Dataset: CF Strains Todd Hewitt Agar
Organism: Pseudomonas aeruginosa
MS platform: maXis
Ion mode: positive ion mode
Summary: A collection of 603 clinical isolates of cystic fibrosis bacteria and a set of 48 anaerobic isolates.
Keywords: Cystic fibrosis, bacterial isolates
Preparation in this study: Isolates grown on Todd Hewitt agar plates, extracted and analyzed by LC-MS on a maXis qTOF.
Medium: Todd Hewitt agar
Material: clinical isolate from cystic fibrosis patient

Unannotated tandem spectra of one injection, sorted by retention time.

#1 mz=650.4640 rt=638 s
(650.465,100)
(648.453,72)
(647.448,30)
(184.094,17)
(548.381,16)
(362.182,14)
(538.334,13)
(199.108,13)
(464.261,11)
(350.277,11)
(307.191,11)
(494.360,11)
(279.086,10)
(189.105,10)
(214.128,10)
(321.241,10)
(395.243,10)
(586.933,10)
(518.348,10)
(605.422,10)
(109.106,10)
(344.180,10)

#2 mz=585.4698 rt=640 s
(585.467,100)
(282.278,22)
(582.371,14)
(583.457,12)
(283.276,10)
(459.331,9)
(583.396,9)
(261.944,8)
(149.059,8)
(153.120,8)
(151.144,7)
(427.377,7)
(106.071,7)
(150.053,7)
(190.897,7)
(247.181,7)
(267.160,7)
(255.152,7)
(480.973,7)
(408.324,7)
(95.084,6)
(265.181,6)

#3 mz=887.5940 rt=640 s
(887.592,100)
(522.312,26)
(411.192,17)
(461.323,17)
(174.003,16)
(408.256,16)
(549.343,15)
(319.127,15)
(805.590,15)
(828.563,14)
(571.469,14)
(222.113,14)
(719.428,14)
(885.642,14)
(165.087,14)
(871.201,14)
(337.127,13)
(421.264,13)
(799.523,13)
(826.572,13)
(90.979,13)
(367.954,13)

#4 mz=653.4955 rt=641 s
(653.493,100)
(651.462,11)
(650.460,8)
(319.248,7)
(267.085,7)
(371.246,7)
(503.295,7)
(286.177,6)
(331.236,6)
(173.011,6)
(438.263,6)
(335.275,6)
(133.101,6)
(211.124,6)
(245.119,6)
(362.185,6)
(139.110,6)
(587.741,6)
(595.386,6)
(283.201,6)
(223.130,6)
(248.066,6)

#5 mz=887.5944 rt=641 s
(887.595,100)
(392.172,24)
(883.610,20)
(828.590,18)
(352.176,17)
(393.179,16)
(829.571,15)
(830.600,15)
(131.031,15)
(353.158,14)
(240.908,13)
(802.578,13)
(578.362,13)
(175.127,12)
(461.331,12)
(166.918,12)
(435.288,12)
(884.542,12)
(885.861,12)
(475.274,12)
(804.511,12)
(884.589,12)

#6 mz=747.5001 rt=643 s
(747.498,100)
(745.490,28)
(295.118,18)
(635.370,12)
(551.280,10)
(366.204,9)
(249.108,9)
(380.166,9)
(633.479,9)
(311.107,9)
(604.405,8)
(273.071,8)
(301.014,8)
(576.978,8)
(195.954,8)
(294.111,8)
(340.153,8)
(305.159,8)
(319.195,8)
(360.135,8)
(665.455,8)
(744.426,8)

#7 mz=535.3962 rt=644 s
(282.277,100)
(535.397,87)
(299.306,73)
(423.273,34)
(281.293,22)
(283.280,18)
(533.385,17)
(421.257,12)
(533.320,11)
(257.961,10)
(300.356,10)
(299.004,9)
(301.311,9)
(488.314,9)
(278.326,9)
(284.284,9)
(422.265,8)
(220.148,8)
(310.306,8)
(367.201,8)
(236.159,8)
(296.181,8)

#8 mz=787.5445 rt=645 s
(787.545,100)
(727.520,29)
(728.524,16)
(705.542,13)
(707.569,11)
(785.511,10)
(563.222,9)
(706.537,9)
(729.516,8)
(250.157,7)
(519.363,7)
(731.381,6)
(140.043,6)
(724.526,6)
(321.138,6)
(520.318,6)
(456.444,6)
(393.239,6)
(477.771,6)
(293.098,5)
(321.173,5)
(274.166,5)

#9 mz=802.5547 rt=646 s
(802.553,100)
(293.171,26)
(311.118,25)
(741.537,25)
(800.532,22)
(237.110,20)
(291.089,18)
(463.303,17)
(367.169,16)
(200.114,15)
(689.435,15)
(270.096,13)
(394.237,13)
(293.103,12)
(340.153,12)
(424.347,12)
(191.109,11)
(261.077,11)
(175.133,11)
(742.541,11)
(87.045,11)
(145.080,11)

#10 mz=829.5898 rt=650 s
(829.585,100)
(657.453,32)
(826.610,31)
(825.599,31)
(339.103,27)
(498.340,21)
(499.311,20)
(424.089,19)
(267.083,16)
(265.105,16)
(721.581,16)
(132.109,15)
(290.140,15)
(263.115,15)
(484.285,15)
(328.010,14)
(827.592,14)
(327.028,14)
(113.132,14)
(218.109,13)
(118.088,13)
(251.142,13)

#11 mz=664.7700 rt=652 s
(664.771,100)
(662.787,88)
(552.596,28)
(550.611,21)
(553.600,21)
(316.333,15)
(380.377,11)
(266.214,11)
(551.613,11)
(551.558,9)
(238.211,9)
(390.439,9)
(324.285,9)
(439.439,9)
(440.429,8)
(436.469,8)
(81.106,7)
(551.663,7)
(446.522,7)
(661.754,7)
(318.348,7)
(492.548,7)

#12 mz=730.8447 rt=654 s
(730.846,100)
(728.825,32)
(618.670,14)
(621.625,12)
(239.200,10)
(241.178,9)
(619.674,8)
(255.196,7)
(237.179,6)
(197.164,5)
(728.961,5)
(504.484,5)
(728.908,4)
(589.776,4)
(710.785,4)
(279.216,4)
(591.875,4)
(271.265,4)
(309.355,4)
(622.680,4)
(572.638,4)
(210.842,4)

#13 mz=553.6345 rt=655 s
(313.318,100)
(553.634,36)
(550.870,21)
(314.324,14)
(551.878,12)
(263.313,8)
(312.309,6)
(551.601,6)
(269.729,4)
(315.323,4)
(215.088,3)
(264.096,3)
(313.279,3)
(107.132,3)
(198.162,3)
(264.320,3)
(312.794,3)
(365.290,3)
(159.082,3)
(165.158,3)
(316.317,3)
(290.770,3)

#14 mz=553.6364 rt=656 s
(313.320,100)
(553.637,31)
(314.324,16)
(315.318,7)
(263.313,5)
(551.878,4)
(550.872,4)
(264.316,2)

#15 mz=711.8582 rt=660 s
(711.856,100)
(708.852,23)
(424.456,20)
(239.197,14)
(709.837,13)
(596.688,13)
(370.314,11)
(238.179,11)
(709.780,11)
(193.166,11)
(336.298,10)
(246.260,10)
(368.371,10)
(237.180,10)
(707.846,10)
(279.281,10)
(221.179,9)
(499.570,9)
(368.434,9)
(235.209,8)
(295.323,8)
(595.675,8)

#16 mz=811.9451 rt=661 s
(811.944,100)
(463.506,32)
(430.487,26)
(320.294,22)
(431.485,20)
(477.535,18)
(197.174,18)
(748.875,18)
(334.313,17)
(314.355,15)
(647.736,14)
(242.219,14)
(391.452,14)
(243.999,13)
(276.292,13)
(438.452,13)
(407.420,13)
(464.507,12)
(809.815,12)
(744.881,12)
(642.695,12)
(648.727,12)

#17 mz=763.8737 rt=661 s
(763.872,100)
(761.865,47)
(184.161,18)
(760.865,17)
(759.881,11)
(240.206,10)
(87.091,9)
(700.843,9)
(102.124,8)
(302.303,8)
(761.497,8)
(402.407,8)
(382.344,8)
(633.666,8)
(302.836,8)
(327.931,8)
(176.137,7)
(649.705,7)
(759.227,7)
(719.858,7)
(362.447,7)
(592.688,7)

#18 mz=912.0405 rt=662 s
(912.041,100)
(378.359,67)
(909.982,44)
(376.347,36)
(908.966,32)
(909.004,25)
(907.988,19)
(432.787,18)
(479.551,17)
(546.597,16)
(690.246,16)
(415.404,16)
(684.745,16)
(305.287,16)
(610.660,16)
(834.006,16)
(273.223,15)
(436.439,15)
(525.490,15)
(618.073,15)
(306.243,15)
(418.367,15)

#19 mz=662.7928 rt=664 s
(662.792,100)
(550.620,12)
(420.494,7)
(548.612,7)
(660.779,7)
(478.534,7)
(448.500,6)
(510.785,5)
(296.322,5)
(139.100,5)
(305.964,5)
(601.713,5)
(336.323,5)
(173.165,5)
(439.435,5)
(551.614,5)
(175.209,5)
(204.162,5)
(648.838,5)
(295.326,5)
(479.534,5)
(160.185,5)

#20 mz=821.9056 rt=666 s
(821.900,100)
(283.241,68)
(486.567,42)
(334.309,42)
(819.015,39)
(352.333,36)
(817.930,30)
(265.220,28)
(818.922,26)
(284.249,26)
(332.293,25)
(293.307,23)
(819.978,23)
(464.509,19)
(820.011,19)
(389.380,18)
(87.084,17)
(118.139,17)
(390.384,17)
(819.119,17)
(455.467,16)
(157.198,15)

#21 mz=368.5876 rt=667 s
(231.206,100)
(308.878,82)
(121.059,80)
(263.331,73)
(251.194,70)
(175.106,68)
(367.059,65)
(328.657,51)
(100.863,46)
(239.017,35)

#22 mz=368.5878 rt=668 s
(175.143,100)
(163.072,99)
(347.391,67)
(63.896,66)
(179.045,61)
(110.150,57)
(95.124,56)
(280.254,50)
(318.265,49)

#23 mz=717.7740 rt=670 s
(649.748,100)
(650.755,52)
(715.845,42)
(647.736,26)
(575.760,23)
(669.706,22)
(578.776,16)
(213.168,14)
(651.761,14)
(648.740,13)
(170.162,12)
(656.793,12)
(670.705,12)
(60.963,11)
(158.178,11)
(577.774,11)
(193.208,11)
(211.152,11)
(162.115,10)
(462.785,10)
(531.691,10)
(604.661,10)

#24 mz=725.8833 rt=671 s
(294.262,100)
(295.263,16)
(391.458,13)
(308.285,12)
(276.247,12)
(251.201,12)
(312.282,11)
(722.835,11)
(290.263,11)
(309.288,10)
(685.732,10)
(292.244,10)
(480.542,9)
(297.229,8)
(296.274,8)
(250.251,8)
(723.819,7)
(667.831,7)
(310.286,6)
(477.524,6)
(244.245,6)
(246.222,6)

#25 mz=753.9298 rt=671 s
(750.857,100)
(749.860,93)
(751.850,50)
(211.147,42)
(690.805,38)
(132.158,34)
(689.822,33)
(294.260,33)
(237.254,31)
(312.293,30)
(753.939,28)
(252.208,26)
(248.241,24)
(253.178,21)
(202.165,21)
(572.635,21)
(667.845,21)
(709.794,21)
(110.887,21)
(297.270,19)
(290.267,19)
(404.919,19)

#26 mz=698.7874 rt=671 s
(698.789,100)
(696.809,50)
(645.651,39)
(440.532,27)
(521.575,25)
(87.083,24)
(466.486,24)
(182.029,22)
(265.292,22)
(211.157,22)
(695.809,21)
(175.207,21)
(238.063,21)
(441.447,21)
(583.621,20)
(176.212,20)
(471.128,20)
(233.274,19)
(391.410,19)
(454.120,19)
(549.301,19)
(185.216,19)

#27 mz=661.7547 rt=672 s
(661.754,100)
(477.529,37)
(550.603,10)
(478.530,10)
(658.791,9)
(601.706,8)
(549.582,6)
(551.602,6)
(177.166,6)
(420.484,5)
(489.531,5)
(190.207,5)
(659.772,5)
(448.535,5)
(480.540,5)
(602.728,5)
(659.797,5)
(421.509,5)
(295.315,5)
(631.866,4)
(659.891,4)
(337.309,4)

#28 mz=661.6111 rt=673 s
(661.612,100)
(477.422,23)
(549.460,14)
(295.251,13)
(658.645,11)
(478.425,8)
(489.429,7)
(297.270,7)
(208.176,6)
(601.569,5)
(352.322,4)
(550.467,4)
(213.207,4)
(420.408,4)
(171.106,4)
(507.441,4)
(479.434,4)
(417.388,4)
(603.593,3)
(279.256,3)
(378.285,3)
(307.308,3)

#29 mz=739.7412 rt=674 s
(308.216,100)
(306.199,28)
(630.535,17)
(251.145,16)
(736.665,16)
(684.669,14)
(309.218,13)
(269.160,13)
(326.228,11)
(288.185,10)
(682.656,9)
(572.514,9)
(239.143,9)
(632.553,9)
(324.211,9)
(737.661,8)
(631.549,8)
(244.186,7)
(735.658,7)
(257.159,7)
(735.607,6)
(216.185,6)

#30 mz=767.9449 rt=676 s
(308.280,100)
(767.945,36)
(306.264,30)
(763.806,19)
(666.814,19)
(309.284,18)
(251.195,17)
(763.848,17)
(85.069,13)
(513.053,13)
(763.885,13)
(438.472,13)
(512.574,13)
(765.819,13)
(765.873,13)
(228.201,12)
(326.306,12)
(391.449,12)
(252.206,11)
(350.261,11)
(290.263,11)
(557.675,11)

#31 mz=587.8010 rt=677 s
(587.803,100)
(459.529,17)
(531.630,15)
(187.228,14)
(167.168,11)
(305.299,11)
(505.179,11)
(366.376,11)
(176.210,11)
(235.265,11)
(213.159,11)
(543.533,11)
(460.520,10)
(585.290,10)
(278.313,9)
(452.321,9)
(111.096,9)
(140.124,9)
(178.158,9)
(216.227,9)
(192.157,9)
(362.376,9)

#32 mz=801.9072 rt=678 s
(801.908,100)
(741.872,32)
(744.853,28)
(269.070,24)
(754.959,23)
(185.137,22)
(258.271,22)
(99.129,22)
(153.037,22)
(267.205,20)
(227.050,19)
(730.843,19)
(190.206,19)
(115.129,19)
(251.270,19)
(340.345,19)
(463.072,19)
(475.507,19)
(398.307,19)
(215.077,18)
(435.478,18)
(799.883,18)

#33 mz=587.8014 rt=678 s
(587.803,100)
(225.166,21)
(227.050,19)
(585.739,18)
(135.147,17)
(84.895,16)
(229.281,15)
(89.101,15)
(82.979,15)
(585.176,15)
(177.167,14)
(177.223,14)
(525.492,14)
(415.448,13)
(530.646,13)
(160.128,13)
(295.335,13)
(314.985,13)
(571.842,13)
(185.056,12)
(167.101,12)
(102.100,12)

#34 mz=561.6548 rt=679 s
(561.656,100)
(449.478,66)
(559.626,49)
(559.760,48)
(559.705,23)
(337.307,17)
(450.487,16)
(451.508,14)
(281.310,14)
(515.547,13)
(338.348,13)
(559.580,12)
(225.130,11)
(470.003,11)
(361.431,11)
(543.705,11)
(218.899,10)
(371.360,10)
(176.142,10)
(527.759,10)
(399.398,10)
(321.305,10)

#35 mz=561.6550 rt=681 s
(561.651,100)
(449.478,49)
(559.761,37)
(337.302,28)
(559.626,22)
(450.483,18)
(515.536,10)
(451.493,8)
(233.153,8)
(227.780,7)
(429.456,7)
(153.061,7)
(159.032,7)
(191.981,7)
(211.152,7)
(217.023,7)
(179.184,6)
(162.124,6)
(513.584,6)
(227.163,6)
(65.982,6)
(91.014,6)

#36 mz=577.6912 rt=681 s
(577.693,100)
(575.675,62)
(205.245,28)
(235.269,17)
(233.252,16)
(251.269,16)
(187.227,11)
(463.498,10)
(119.148,10)
(295.317,8)
(516.664,8)
(167.180,8)
(138.156,8)
(269.290,8)
(337.254,7)
(234.254,7)
(81.104,7)
(153.125,7)
(296.086,7)
(137.156,7)
(135.176,7)
(270.297,7)

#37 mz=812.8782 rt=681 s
(744.858,100)
(745.859,38)
(748.841,26)
(747.823,25)
(743.849,23)
(746.865,17)
(200.214,16)
(481.181,16)
(308.276,15)
(244.272,15)
(133.141,14)
(649.698,14)
(747.925,13)
(812.870,13)
(581.706,13)
(684.807,13)
(617.158,13)
(84.117,12)
(87.078,12)
(250.255,12)
(279.282,12)
(540.833,12)

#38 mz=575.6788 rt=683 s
(575.681,100)
(205.252,31)
(233.254,23)
(251.270,21)
(391.458,19)
(295.312,19)
(254.290,18)
(235.268,16)
(515.627,15)
(253.287,15)
(573.611,14)
(224.269,14)
(572.696,14)
(187.231,13)
(269.290,13)
(153.124,12)
(573.672,12)
(110.118,11)
(463.507,11)
(346.173,11)
(215.240,11)
(62.022,11)

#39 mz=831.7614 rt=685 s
(829.762,100)
(831.762,71)
(828.738,61)
(828.889,18)
(334.236,17)
(335.246,16)
(295.174,15)
(415.317,14)
(332.220,14)
(477.418,13)
(768.707,11)
(294.997,11)
(318.359,11)
(306.246,10)
(333.215,10)
(478.426,10)
(288.224,10)
(233.225,10)
(334.283,10)
(449.331,10)
(346.867,9)
(316.227,9)

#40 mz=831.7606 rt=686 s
(829.769,100)
(831.762,53)
(334.239,30)
(828.730,28)
(295.179,12)
(770.733,12)
(403.307,11)
(277.165,10)
(225.123,9)
(768.710,9)
(661.608,9)
(352.253,8)
(389.665,8)
(233.233,8)
(662.601,8)
(771.704,8)
(477.485,8)
(261.223,8)
(391.365,8)
(339.226,8)
(545.481,7)
(394.274,7)

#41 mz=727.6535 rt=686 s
(658.642,100)
(661.602,64)
(659.645,62)
(512.460,36)
(666.680,35)
(727.663,30)
(658.724,28)
(657.642,27)
(662.613,22)
(513.467,21)
(660.645,21)
(725.707,20)
(667.683,20)
(725.803,18)
(173.189,17)
(656.635,17)
(382.308,16)
(409.857,15)
(316.266,13)
(211.121,13)
(173.213,12)
(559.143,12)

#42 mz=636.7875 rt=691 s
(264.233,100)
(192.222,27)
(236.231,26)
(218.207,24)
(633.736,20)
(150.151,19)
(165.193,18)
(282.253,18)
(163.182,17)
(190.202,17)
(634.750,16)
(207.148,16)
(179.214,15)
(137.152,14)
(179.145,14)
(246.220,14)
(405.109,14)
(225.171,14)
(265.237,14)
(310.299,13)
(617.667,13)
(262.221,12)

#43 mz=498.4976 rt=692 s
(260.216,100)
(495.487,23)
(158.996,21)
(261.220,20)
(176.102,16)
(260.018,12)
(383.341,12)
(226.997,11)
(209.008,11)
(235.186,9)
(498.497,9)
(372.248,8)
(360.051,8)
(384.339,8)
(488.789,8)
(495.409,8)
(362.996,8)
(381.335,8)
(221.006,8)
(243.103,8)
(254.939,8)
(479.576,7)

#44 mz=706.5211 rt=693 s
(706.520,100)
(550.406,36)
(260.163,35)
(594.398,22)
(436.264,22)
(551.409,16)
(177.087,13)
(336.211,13)
(704.472,12)
(448.333,12)
(548.396,11)
(650.462,11)
(703.511,11)
(392.277,10)
(359.205,10)
(604.458,9)
(264.126,9)
(438.287,9)
(704.959,9)
(326.247,8)
(595.396,8)
(216.934,8)

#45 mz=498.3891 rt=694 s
(260.162,100)
(261.165,26)
(455.122,16)
(95.087,15)
(496.312,15)
(259.117,14)
(271.187,14)
(288.187,13)
(368.144,12)
(90.977,12)
(495.404,12)
(255.202,12)
(338.339,12)
(496.502,11)
(311.287,11)
(158.960,11)
(226.944,11)
(323.960,10)
(262.163,10)
(412.944,9)
(417.745,9)
(184.880,9)

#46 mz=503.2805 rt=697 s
(503.280,100)
(457.270,26)
(252.875,18)
(457.339,17)
(161.017,16)
(232.979,15)
(411.269,15)
(370.257,15)
(500.471,14)
(501.461,14)
(397.680,14)
(399.232,13)
(95.082,13)
(432.988,13)
(172.031,12)
(369.221,12)
(458.275,12)
(460.964,12)
(141.049,12)
(357.253,12)
(399.268,12)
(501.298,12)

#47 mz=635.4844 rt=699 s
(635.484,100)
(262.112,19)
(521.343,13)
(138.088,12)
(354.224,12)
(633.390,12)
(167.793,11)
(119.086,11)
(617.524,11)
(632.408,11)
(353.225,10)
(581.254,10)
(633.886,10)
(264.118,9)
(121.833,9)
(163.108,9)
(501.603,9)
(579.549,9)
(633.483,8)
(190.118,8)
(219.178,8)
(258.165,8)

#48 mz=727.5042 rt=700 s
(666.531,100)
(727.494,41)
(667.532,33)
(668.542,28)
(214.157,23)
(563.229,23)
(543.970,21)
(117.090,20)
(422.077,20)
(282.269,20)
(233.168,19)
(607.402,18)
(251.088,18)
(554.390,18)
(711.305,18)
(669.990,17)
(204.127,17)
(492.327,17)
(261.163,17)
(342.213,17)
(590.512,17)
(393.668,16)

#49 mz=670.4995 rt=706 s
(670.500,100)
(474.311,33)
(530.375,24)
(475.315,19)
(558.384,17)
(531.370,16)
(177.090,15)
(539.237,13)
(586.439,13)
(569.571,13)
(342.227,12)
(266.180,11)
(316.123,11)
(262.176,11)
(454.369,11)
(535.500,10)
(559.370,10)
(152.150,10)
(475.304,10)
(646.432,10)
(559.491,9)
(614.487,9)

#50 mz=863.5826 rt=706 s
(863.584,100)
(861.569,27)
(692.502,17)
(312.078,15)
(755.144,15)
(267.124,14)
(803.556,14)
(272.082,14)
(337.229,13)
(345.227,13)
(321.155,13)
(860.616,13)
(312.113,13)
(299.065,12)
(672.539,12)
(802.568,12)
(688.407,11)
(259.803,11)
(268.126,11)
(335.221,11)
(506.270,11)
(391.210,11)

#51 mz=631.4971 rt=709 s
(474.316,100)
(530.375,47)
(475.314,39)
(586.437,37)
(531.371,37)
(418.250,28)
(476.315,20)
(362.187,16)
(629.777,15)
(587.442,13)
(520.369,12)
(260.162,12)
(315.159,11)
(430.277,11)
(419.247,10)
(474.167,10)
(373.179,10)
(473.146,10)
(147.112,9)
(187.240,9)
(418.332,9)
(474.387,9)

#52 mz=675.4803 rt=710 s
(675.479,100)
(177.090,20)
(615.476,20)
(564.369,19)
(474.313,17)
(530.397,16)
(671.515,15)
(87.046,14)
(205.125,14)
(309.212,13)
(560.385,12)
(563.359,11)
(284.213,11)
(672.415,11)
(279.208,11)
(353.808,11)
(475.314,11)
(282.319,10)
(451.483,10)
(163.112,10)
(514.264,10)
(324.212,9)

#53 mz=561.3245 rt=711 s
(561.321,100)
(559.378,46)
(559.510,21)
(310.312,16)
(409.961,11)
(547.435,10)
(515.315,10)
(282.273,10)
(109.104,9)
(459.426,9)
(500.361,9)
(197.116,9)
(452.316,9)
(115.094,8)
(558.488,8)
(250.219,8)
(516.336,8)
(524.712,7)
(503.372,7)
(398.296,7)
(501.393,7)
(281.298,7)

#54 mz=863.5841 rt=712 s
(863.580,100)
(861.569,24)
(311.110,22)
(801.564,12)
(803.565,11)
(859.623,10)
(761.617,8)
(692.425,7)
(274.177,7)
(292.086,7)
(367.166,7)
(205.080,7)
(313.115,7)
(219.099,6)
(231.109,6)
(312.126,6)
(379.206,6)
(497.067,6)
(575.427,6)
(736.566,6)
(190.167,6)
(464.528,6)

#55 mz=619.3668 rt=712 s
(619.366,100)
(573.359,15)
(330.179,15)
(474.300,12)
(617.459,12)
(617.414,11)
(530.388,11)
(375.240,11)
(429.662,11)
(579.152,11)
(234.080,11)
(243.148,11)
(594.398,11)
(224.198,10)
(557.453,10)
(419.268,9)
(574.367,8)
(163.113,8)
(389.224,8)
(245.151,8)
(312.303,8)
(313.179,8)

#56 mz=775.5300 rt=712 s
(775.537,100)
(663.408,30)
(87.048,19)
(265.072,18)
(271.257,17)
(282.166,15)
(193.085,15)
(772.563,14)
(521.380,14)
(404.966,14)
(157.122,13)
(167.054,13)
(319.149,13)
(432.258,13)
(293.137,13)
(317.142,13)
(376.174,13)
(487.277,13)
(277.219,13)
(470.330,13)
(174.140,12)
(221.178,12)

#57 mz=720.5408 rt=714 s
(720.538,100)
(608.418,51)
(474.315,26)
(530.377,24)
(260.127,20)
(496.281,17)
(609.423,15)
(610.419,14)
(497.303,14)
(587.437,14)
(197.114,13)
(564.431,13)
(274.181,13)
(452.302,12)
(278.144,11)
(324.159,11)
(475.380,11)
(207.126,11)
(319.203,11)
(280.148,11)
(304.113,10)
(708.568,10)

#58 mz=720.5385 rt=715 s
(720.542,100)
(608.419,36)
(609.410,24)
(586.440,20)
(564.431,14)
(565.439,14)
(577.510,14)
(436.266,12)
(530.379,12)
(496.290,11)
(87.044,11)
(306.137,11)
(437.262,10)
(587.447,10)
(409.209,10)
(158.948,9)
(260.131,9)
(452.294,9)
(234.171,9)
(298.165,9)
(175.133,8)
(564.465,8)

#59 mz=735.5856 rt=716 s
(391.259,100)
(521.396,52)
(409.266,40)
(735.590,39)
(677.466,22)
(678.473,22)
(392.262,22)
(623.457,21)
(651.529,20)
(279.132,20)
(522.398,18)
(288.191,17)
(237.088,13)
(493.391,13)
(524.396,13)
(242.283,12)
(539.405,12)
(733.552,11)
(251.138,11)
(410.266,11)
(733.986,10)
(287.180,10)

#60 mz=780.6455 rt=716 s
(777.541,100)
(778.550,84)
(391.258,61)
(521.393,56)
(735.586,42)
(736.594,31)
(409.270,31)
(776.523,27)
(392.262,25)
(522.388,24)
(363.262,17)
(341.158,16)
(777.713,16)
(287.183,15)
(605.447,15)
(651.544,15)
(666.422,14)
(314.971,14)
(193.205,13)
(521.524,13)
(623.466,13)
(445.291,13)

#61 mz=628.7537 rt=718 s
(586.438,100)
(587.435,57)
(530.371,50)
(117.090,24)
(409.869,17)
(492.972,16)
(545.247,16)
(226.951,16)
(233.187,16)
(186.120,15)
(244.172,15)
(206.137,15)
(625.548,14)
(175.133,14)
(532.928,14)
(625.026,14)
(158.970,14)
(467.330,14)
(342.209,14)
(264.173,13)
(302.223,13)
(379.248,13)

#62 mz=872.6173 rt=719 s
(872.617,100)
(870.602,22)
(532.333,16)
(704.469,13)
(288.189,12)
(325.128,10)
(420.216,10)
(150.088,9)
(363.169,8)
(734.548,8)
(161.126,8)
(359.270,8)
(870.719,8)
(544.981,7)
(280.079,7)
(733.961,7)
(869.600,7)
(505.250,7)
(857.141,7)
(200.122,7)
(470.808,7)
(823.511,7)

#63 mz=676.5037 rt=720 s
(676.503,100)
(674.497,63)
(594.509,55)
(563.352,42)
(616.476,41)
(592.487,41)
(248.156,38)
(352.316,37)
(564.383,31)
(268.160,30)
(195.099,29)
(615.458,28)
(504.364,27)
(288.200,26)
(670.799,26)
(350.225,25)
(534.771,25)
(453.316,25)
(631.520,24)
(403.237,24)
(226.145,23)
(139.107,23)
